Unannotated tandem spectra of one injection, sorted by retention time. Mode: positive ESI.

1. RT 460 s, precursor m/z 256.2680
74.0606:3 88.0780:10 95.0870:3 102.0922:11 116.1093:7 158.1558:4 256.2671:100

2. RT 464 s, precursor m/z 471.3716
133.1026:1 229.1595:1 245.1913:1 259.2137:1 261.1158:1 339.2747:1 367.3073:1 383.3377:7 384.3416:3 423.3359:1 425.3499:5 426.3586:1 435.3304:2 453.3447:22 454.3496:8 455.3480:2 469.3625:1 471.3740:100

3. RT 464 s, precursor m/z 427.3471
95.0870:2 107.0844:2 121.1033:2 123.0811:1 125.0979:9 127.0413:1 151.0776:12 152.0811:2 161.0624:1 161.0998:1 169.0875:2 179.0736:18 197.0842:12 207.0686:5 225.0792:23 226.0842:2 425.3249:1 427.3491:100

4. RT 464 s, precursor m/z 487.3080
159.1227:4 263.0526:24 264.0547:8 319.1161:79 320.1177:13 375.1786:100 376.1844:18 431.2456:12 432.2527:5 485.3520:63 485.4122:5

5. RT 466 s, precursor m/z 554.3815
89.0615:1 109.1016:1 177.1166:1 510.3189:1 551.3770:1 551.6528:1 551.8594:1 552.3563:1 554.3821:100

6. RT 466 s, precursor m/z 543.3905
117.0933:55 175.1338:53 212.0705:21 233.0825:21 267.1275:29 313.2061:42 337.1193:32 371.2468:32 389.2535:43 390.2629:24 430.2919:22 447.2926:36 487.3349:24 505.3399:27 540.3591:32 540.8641:36 541.3817:100 543.3922:73

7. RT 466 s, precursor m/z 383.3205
111.0374:5 127.0309:3 129.0460:2 131.0277:2 145.0458:3 159.1179:2 312.2007:2 363.3236:2 364.3301:3 381.3375:18 383.3205:100

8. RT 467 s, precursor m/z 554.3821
133.0861:1 510.3379:1 517.3345:3 518.3435:1 547.3448:1 551.3798:3 551.6514:1 552.3723:1 552.4486:1 554.3817:100

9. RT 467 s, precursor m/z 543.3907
99.0818:37 117.0906:69 149.0607:47 175.1360:57 233.0807:25 313.1994:32 331.2158:32 389.2572:93 447.3033:24 487.3344:54 505.3472:57 541.3712:100 541.4122:90

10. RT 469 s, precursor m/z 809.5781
184.0795:1 337.1099:1 365.1404:1 805.9855:1 806.5134:1 807.5178:1 807.5641:2 807.9603:1 809.5769:100

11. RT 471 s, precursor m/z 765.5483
337.1125:1 421.2029:1 449.3126:3 451.3127:1 744.5132:1 762.4601:2 762.5175:2 763.4356:1 763.5206:4 765.5480:100

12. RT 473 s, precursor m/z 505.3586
156.0780:1 215.0952:1 225.1113:1 337.1691:2 377.1949:1 385.2089:1 502.3863:12 503.3455:3 503.3885:7 505.3594:100

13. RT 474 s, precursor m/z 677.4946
307.2694:1 337.1110:5 338.1114:1 365.1425:11 366.1416:2 674.4294:1 675.4757:2 677.4932:100

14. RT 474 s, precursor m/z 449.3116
447.3125:13 449.3108:100

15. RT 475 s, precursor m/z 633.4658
333.1804:1 337.1091:1 519.2715:1 630.4317:1 631.4333:6 631.9291:1 633.4672:100

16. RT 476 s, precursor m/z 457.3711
133.1033:5 135.0831:3 135.1188:3 149.1340:3 161.1336:3 175.1500:5 193.1625:7 215.1466:5 283.2084:4 293.1397:3 403.3437:9 421.3538:43 422.3578:16 437.3500:19 438.3520:4 439.3621:14 440.3673:8 455.3603:100

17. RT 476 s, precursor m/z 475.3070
113.0231:13 135.1181:5 147.1195:6 169.0884:9 185.0078:11 190.1705:4 231.0181:7 251.0511:100 252.0509:15 307.1140:96 308.1182:14 363.1779:60 364.1828:25 419.2499:8 441.3431:5 472.3333:14 472.3748:23 473.3765:14

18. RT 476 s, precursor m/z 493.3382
365.1967:8 383.1377:18 387.3501:7 439.2031:100 440.2027:17 441.2261:12 491.3438:49 493.3397:81

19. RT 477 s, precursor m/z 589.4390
177.1271:2 293.1394:1 367.1546:1 395.2105:3 411.3670:2 531.2266:1 586.2563:1 586.3927:2 587.3030:4 587.4103:3 589.4401:100

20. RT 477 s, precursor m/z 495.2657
133.0890:10 385.1578:35 413.3469:11 439.2028:32 440.2061:12 441.2153:79 442.2182:12 492.3302:11 493.3448:42 495.2664:100

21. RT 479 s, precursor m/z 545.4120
233.0818:2 337.1097:13 421.2358:2 493.2488:3 542.3619:2 543.3907:6 545.4123:100

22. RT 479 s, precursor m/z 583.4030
219.9861:1 235.0081:1 337.1188:1 464.2155:1 464.3689:1 581.4149:3 583.4016:100

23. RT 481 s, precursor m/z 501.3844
165.0953:2 261.1140:2 498.3680:5 499.3790:14 501.3807:100

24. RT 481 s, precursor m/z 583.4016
267.1581:1 337.1121:1 365.1443:1 505.3429:1 558.0379:1 580.3856:1 581.2980:1 581.3419:1 581.4136:2 583.4025:100

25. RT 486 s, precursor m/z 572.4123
99.0811:4 117.0915:4 175.1338:5 261.1128:11 331.2169:4 337.1149:13 365.1435:5 365.2719:6 389.2572:5 447.3001:6 505.3512:7 523.3419:4 563.3788:7 569.3314:4 569.4136:100 570.4155:48

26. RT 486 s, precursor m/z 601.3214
159.0209:2 179.0701:12 259.0381:16 315.1017:42 316.1055:6 443.1885:4 445.2017:2 471.1828:10 472.1859:2 499.2517:13 500.2534:3 501.2656:5 527.2466:17 528.2510:5 545.2574:15 546.2627:5 599.4573:3 601.3214:100

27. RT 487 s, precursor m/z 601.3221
159.0197:3 179.0700:17 213.0319:3 259.0382:20 315.1020:47 316.1048:7 443.1883:5 445.2036:2 471.1840:10 499.2521:15 500.2549:4 501.2668:5 527.2469:18 528.2513:4 545.2581:16 546.2617:4 599.4586:2 601.3216:100

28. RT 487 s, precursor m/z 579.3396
134.9859:4 152.9966:5 162.9809:10 180.9918:56 188.9981:3 216.9925:16 219.0085:10 235.0033:34 237.0552:10 244.9881:22 262.9984:100 264.0021:9 275.0718:4 293.1193:4 319.0621:15 375.1239:5 393.1357:5 449.2002:7

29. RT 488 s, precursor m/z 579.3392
134.9864:5 152.9964:5 162.9807:9 180.9919:55 199.0034:4 216.9927:14 219.0083:10 235.0034:28 237.0556:8 244.9880:20 262.9987:100 264.0010:9 275.0724:4 291.0680:4 319.0618:16 375.1247:5 393.1375:5 449.1986:6

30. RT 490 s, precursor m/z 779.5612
89.0579:1 123.1175:1 143.1060:1 337.1160:1 365.1411:1 463.3495:1 467.2649:1 601.3109:1 775.9780:1 776.4993:1 776.9867:1 777.5302:2 777.5811:1 779.5617:100

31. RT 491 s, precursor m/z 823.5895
149.0634:5 221.1418:6 337.1068:6 365.1382:19 479.2639:16 765.4053:6 820.5156:11 820.5862:13 821.5648:13 823.5897:100

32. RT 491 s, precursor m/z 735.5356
337.1113:1 732.4381:1 733.4488:1 733.5296:2 735.5358:100

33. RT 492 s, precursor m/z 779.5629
337.1124:18 776.4888:7 776.5447:13 777.5433:16 779.5620:100

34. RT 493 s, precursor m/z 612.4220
110.1047:1 283.2684:2 317.1754:2 609.3511:9 609.4138:2 609.4582:2 609.8524:3 609.8997:1 610.3475:5 612.4232:100

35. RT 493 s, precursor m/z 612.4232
203.0186:1 259.0389:2 269.1390:1 275.0289:1 283.2679:7 284.2698:2 315.0993:1 317.1766:2 389.1786:1 459.1620:1 609.3513:7 609.4188:1 609.8528:1 610.3545:4 610.4173:1 612.4248:100

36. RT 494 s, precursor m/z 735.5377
295.0825:3 337.1109:4 529.8276:3 732.4534:4 732.5089:10 733.4877:11 735.5349:100

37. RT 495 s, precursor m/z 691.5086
233.0768:2 337.1123:3 688.4272:3 689.3633:2 689.4373:3 689.5023:4 691.5075:100

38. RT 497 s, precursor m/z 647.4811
129.9728:5 140.0700:7 211.0955:4 305.1794:4 317.1378:4 329.1852:4 337.1089:89 338.1116:5 345.2148:4 519.2601:11 539.3350:4 612.4133:5 644.3760:6 644.4558:10 645.3943:7 645.4471:17 647.4798:100

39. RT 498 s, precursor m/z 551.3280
133.0849:1 393.1930:1 421.1919:2 422.2051:1 449.2606:12 450.2622:3 451.2722:6 452.2769:2 477.2534:10 478.2565:2 479.2611:1 493.2538:1 495.2647:5 496.2670:1 497.2705:1 549.3120:5 549.3834:1 551.3270:100

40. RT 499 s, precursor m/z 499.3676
149.1360:3 496.3500:6 497.3748:17 499.3687:100

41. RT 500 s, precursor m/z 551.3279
393.1926:1 395.2087:1 421.1893:2 422.1917:1 449.2569:10 450.2581:4 451.2711:7 452.2791:2 477.2535:14 478.2576:3 493.2472:1 495.2675:5 496.2683:2 519.3118:1 548.3403:1 549.3066:3 549.4014:1 551.3276:100

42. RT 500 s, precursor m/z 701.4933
438.2911:1 439.3776:1 447.3061:1 698.4734:1 699.4559:2 701.4928:100

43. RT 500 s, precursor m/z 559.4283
207.1332:6 519.3209:4 557.3607:4 559.4255:100

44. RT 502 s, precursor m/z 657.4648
261.1139:1 655.4304:1 657.4658:100

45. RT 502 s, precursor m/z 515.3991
283.2700:5 477.3423:9 512.3429:5 513.3594:16 515.3986:100

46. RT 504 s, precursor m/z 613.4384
199.1553:1 317.1788:2 537.3155:1 610.3504:2 610.4424:1 611.4134:30 611.9188:17 613.4384:100

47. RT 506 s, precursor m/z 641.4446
117.0928:1 163.0752:1 325.1984:2 337.1035:2 603.4211:1 639.3941:1 639.4328:1 639.9046:1 641.4446:100

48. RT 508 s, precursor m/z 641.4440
305.1604:2 306.1622:1 325.1998:1 337.1121:1 638.4180:1 639.3218:1 639.3972:1 639.8903:1 641.4438:100

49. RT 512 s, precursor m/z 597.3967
261.1376:14 574.3924:9 594.4972:5 595.3597:5 595.4291:11 597.3979:100

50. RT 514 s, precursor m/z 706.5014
140.0734:17 337.1076:19 365.1418:100 366.1398:17 542.4515:19 543.4560:19 703.5015:71 704.4603:33

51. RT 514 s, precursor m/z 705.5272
158.0827:3 184.0782:3 337.1071:4 338.1180:3 365.1424:16 366.1437:4 542.4491:8 651.3521:3 702.4753:4 702.5315:6 703.5115:5 705.5191:100

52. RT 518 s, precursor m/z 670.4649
233.0809:2 365.1393:2 512.4339:3 667.0950:3 667.3904:3 667.4399:5 668.4775:3 668.5189:4 670.4628:100

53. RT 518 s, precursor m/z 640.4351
325.2044:4 337.1070:6 637.3954:6 637.4639:5 637.5195:3 638.3724:5 638.4344:7 640.4327:100

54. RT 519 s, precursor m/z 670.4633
365.1396:1 667.0876:1 667.4088:1 667.5096:2 668.4562:1 668.5236:1 670.4645:100

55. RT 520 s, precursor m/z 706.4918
365.1431:45 366.1457:12 649.3214:6 670.4651:13 670.9651:6 671.4674:8 703.4428:9 703.5334:9 704.5460:9 706.4912:100

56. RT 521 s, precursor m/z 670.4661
667.0969:1 667.4137:1 667.5250:1 668.4553:1 670.4659:100

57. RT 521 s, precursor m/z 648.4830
87.0427:4 99.0820:6 108.0863:10 117.0923:19 157.1247:8 175.1361:7 337.1093:100 338.1140:14 645.3849:6 645.4628:10 646.4987:12

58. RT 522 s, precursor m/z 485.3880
483.3454:6 483.3779:8 485.3885:100

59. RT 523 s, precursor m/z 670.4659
407.2100:2 667.0924:1 667.4107:1 667.5255:1 670.4661:100

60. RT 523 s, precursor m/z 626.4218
477.9947:3 478.9941:3 541.0197:12 559.0196:3 603.4192:4 622.0355:4 623.0417:100 623.3492:2 624.0422:19 626.4218:36

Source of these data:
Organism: Homo sapiens
Mass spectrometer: maXis
Preparation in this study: Swabs extracted in 90% ethanol; samples injected in 50% MeOH with 1 uM sulfadimethoxine; C18 reversed-phase UHPLC on a Bruker maXis Impact, positive mode MS/MS.
Sample: material: rectal swab; method: C18 RP-UHPLC, positive, Bruker maXis Impact; clinical group: pregnant; treatment: before probiotic supplement
Project: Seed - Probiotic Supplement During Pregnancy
